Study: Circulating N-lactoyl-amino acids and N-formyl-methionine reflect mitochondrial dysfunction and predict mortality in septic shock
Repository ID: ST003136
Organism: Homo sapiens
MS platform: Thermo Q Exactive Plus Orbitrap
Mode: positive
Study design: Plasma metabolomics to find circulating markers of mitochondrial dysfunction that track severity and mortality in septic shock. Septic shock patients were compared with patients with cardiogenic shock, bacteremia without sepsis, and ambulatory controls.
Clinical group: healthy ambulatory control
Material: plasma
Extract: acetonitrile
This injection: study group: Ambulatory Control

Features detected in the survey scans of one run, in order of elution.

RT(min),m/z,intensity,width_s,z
2.05,199.108,6.0e4,18,-
2.05,223.084,5.9e4,13,-
2.05,628.536,5.5e4,5,-
2.05,101.060,5.0e4,13,-
2.05,878.806,4.7e4,17,-
2.05,573.374,4.3e4,14,-
2.05,134.117,4.0e4,18,-
2.07,126.091,7.1e5,8,1
2.07,243.181,3.4e5,12,1
2.07,151.096,1.7e5,11,-
2.07,352.165,1.5e5,31,-
2.07,143.118,1.5e5,12,-
2.07,186.125,5.9e4,12,-
2.07,202.144,5.8e4,29,-
2.07,76.076,5.7e4,7,-
2.07,407.136,4.6e4,17,-
2.07,227.175,4.6e4,11,-
2.07,168.123,4.6e4,7,-
2.09,125.107,2.3e5,12,-
2.09,207.110,2.3e5,12,-
2.09,212.118,1.3e5,15,-
2.09,366.263,9.7e4,24,-
2.09,173.128,9.4e4,12,-
2.09,599.503,4.4e4,8,-
2.11,125.000,2.6e5,11,-
2.11,254.138,1.5e5,21,-
2.11,236.128,1.2e5,18,-
2.11,496.410,7.1e4,23,-
2.11,82.053,5.0e4,87,-
2.11,159.113,4.9e4,27,-
2.11,250.093,4.1e4,9,-
2.11,409.152,3.9e4,9,-
2.11,197.117,3.7e4,12,-
2.13,104.107,3.5e5,14,-
2.13,72.081,2.5e5,43,-
2.13,268.078,9.9e4,24,-
2.13,574.317,8.0e4,21,-
2.13,220.060,5.3e4,12,-
2.13,331.267,4.3e4,19,-
2.13,358.283,3.9e4,11,-
2.13,243.134,3.6e4,11,-
2.15,116.070,2.4e5,9,-
2.15,520.372,1.5e5,20,-
2.15,571.358,1.1e5,26,-
2.15,497.373,9.0e4,27,-
2.15,575.503,8.7e4,9,-
2.15,522.396,8.4e4,26,-
2.15,509.379,8.0e4,26,-
2.15,603.534,7.3e4,9,-
2.15,530.322,6.0e4,21,-
2.15,880.589,5.7e4,8,-
2.15,393.190,5.1e4,19,-
2.15,137.063,4.6e4,14,-
2.15,536.371,4.3e4,14,-
2.17,343.267,3.0e5,24,1
2.17,92.037,9.8e4,71,-
2.17,527.379,8.6e4,27,-
2.17,524.411,7.3e4,26,-
2.17,479.334,6.4e4,9,-
2.17,481.106,6.1e4,24,-
2.17,155.081,5.8e4,18,-
2.17,496.464,5.0e4,21,-
2.17,110.060,4.0e4,49,-
2.19,86.060,3.2e5,8,-
2.19,130.159,2.9e5,7,-
2.19,87.044,9.3e4,8,-
2.19,480.113,5.7e4,32,-
2.19,484.330,5.3e4,19,-
2.19,167.073,5.2e4,7,-
2.21,88.076,3.2e5,8,-
2.21,483.363,1.3e5,24,-
2.21,528.309,1.2e5,25,-
2.21,123.047,1.1e5,11,-
2.21,410.217,8.8e4,23,1
2.21,504.345,7.7e4,19,-
2.21,279.159,6.0e4,88,-
2.21,577.518,4.9e4,9,-
2.21,549.487,4.7e4,8,-
2.23,568.339,8.7e5,27,1
2.23,496.302,5.8e5,25,-
2.23,510.355,5.4e5,26,1
2.23,169.097,5.1e5,18,-
2.23,508.376,2.3e5,26,-
2.23,520.299,2.1e5,26,-
2.23,137.045,1.9e5,6,-
2.23,478.329,1.8e5,15,-
2.23,330.263,1.8e5,25,-
2.23,548.368,1.5e5,6,-
2.23,164.074,1.5e5,13,-
2.23,527.296,1.4e5,24,-
2.23,550.386,1.1e5,26,-
2.23,520.392,8.7e4,25,-
2.23,500.350,7.4e4,24,-
2.23,194.103,7.3e4,11,-
2.23,130.083,6.0e4,25,-
2.23,416.336,5.3e4,20,-
2.23,516.143,5.2e4,38,-
2.23,658.286,4.2e4,29,-
2.23,442.352,4.2e4,15,-
2.23,127.050,3.6e4,24,-
2.25,340.248,3.0e5,20,-
2.25,496.388,2.1e5,29,-
2.25,402.249,1.7e5,21,1
2.25,154.063,9.2e4,14,-
2.25,602.392,7.7e4,7,-
2.25,495.975,5.2e4,14,-
2.25,141.066,4.3e4,24,-
2.25,464.313,4.1e4,8,-
2.27,136.039,5.8e5,5,-
2.27,496.370,2.7e5,19,-
2.27,153.072,1.0e5,10,-
2.27,438.297,7.7e4,17,-
2.27,412.305,6.7e4,31,-
2.27,85.028,5.3e4,10,-
2.27,309.205,4.1e4,19,-
2.27,235.169,3.8e4,31,-
2.29,328.248,4.6e5,25,1
2.29,130.159,3.6e5,10,1
2.29,98.984,1.9e5,8,-
2.29,582.423,1.3e5,12,1
2.29,387.293,6.4e4,35,-
2.29,170.100,6.1e4,14,-
2.29,362.253,5.9e4,19,-
2.29,314.147,5.4e4,34,-
2.29,492.307,4.2e4,19,-
2.29,199.001,4.2e4,47,-
2.29,256.263,4.0e4,51,-
2.31,991.671,9.4e5,17,1
2.31,480.309,8.3e5,24,1
2.31,118.086,6.1e5,11,-
2.31,578.392,5.9e5,12,1
2.31,80.049,5.3e5,63,-
2.31,104.107,4.4e5,14,-
2.31,482.360,4.2e5,25,-
2.31,102.091,3.4e5,8,-
2.31,118.123,2.6e5,48,-
2.31,508.339,2.4e5,24,1
2.31,580.409,2.2e5,11,1
2.31,479.109,2.1e5,31,-
2.31,514.147,1.8e5,30,1
2.31,124.083,1.4e5,29,-
2.31,454.082,1.0e5,31,-
2.31,108.044,8.2e4,11,-
2.31,155.070,8.0e4,18,-
2.31,510.392,7.4e4,21,-
2.31,990.658,7.0e4,16,-
2.31,341.251,7.0e4,25,-
2.31,124.076,5.7e4,13,-
2.31,327.216,5.7e4,22,-
2.31,434.240,4.8e4,18,-
2.31,974.626,4.6e4,10,-
2.31,71.072,3.9e4,19,-
2.31,124.334,3.8e4,23,-
2.31,173.078,3.8e4,11,-
2.31,144.102,3.7e4,14,-
2.31,411.201,3.6e4,28,-
2.33,136.039,8.4e5,7,-
2.33,154.050,3.9e5,11,1
2.33,183.113,3.7e5,12,1
2.33,177.066,2.9e5,14,1
2.33,558.294,2.6e5,17,1
2.33,294.206,2.1e5,16,1
2.33,338.232,1.5e5,24,-
2.33,466.291,8.8e4,22,-
2.33,251.128,8.3e4,20,-
2.33,963.639,4.8e4,13,-
2.33,140.011,4.7e4,21,-
2.33,997.621,4.6e4,18,-
2.33,187.126,4.5e4,28,-
2.33,218.139,4.1e4,10,-
2.33,212.164,4.1e4,11,-
2.33,115.087,4.0e4,22,-
2.35,127.086,1.9e5,14,-
2.35,259.176,5.5e4,11,-
2.35,414.321,4.8e4,29,-
2.35,123.092,4.6e4,17,-
2.37,116.071,7.3e5,13,1
2.37,526.292,4.7e5,26,-
2.37,989.655,1.4e5,14,-
2.37,552.377,9.5e4,16,-
2.37,339.133,6.4e4,12,-
2.37,217.107,4.9e4,28,-
2.37,194.081,4.8e4,13,-
2.37,529.312,4.1e4,16,-
2.39,175.047,2.7e5,13,-
2.39,151.061,1.4e5,12,-
2.39,540.365,1.1e5,25,1
2.39,291.195,5.3e4,20,-
2.39,540.305,4.9e4,22,-
2.39,389.309,3.9e4,20,-
2.39,396.201,3.8e4,23,-
2.39,241.093,3.6e4,12,-
2.41,534.295,7.7e5,17,1
2.41,504.309,1.9e5,29,1
2.41,134.081,9.5e4,10,-
2.41,448.306,6.6e4,26,-
2.41,106.086,5.8e4,10,-
2.41,973.622,5.8e4,23,-
2.41,276.199,4.8e4,24,-
2.41,162.055,3.6e4,19,-
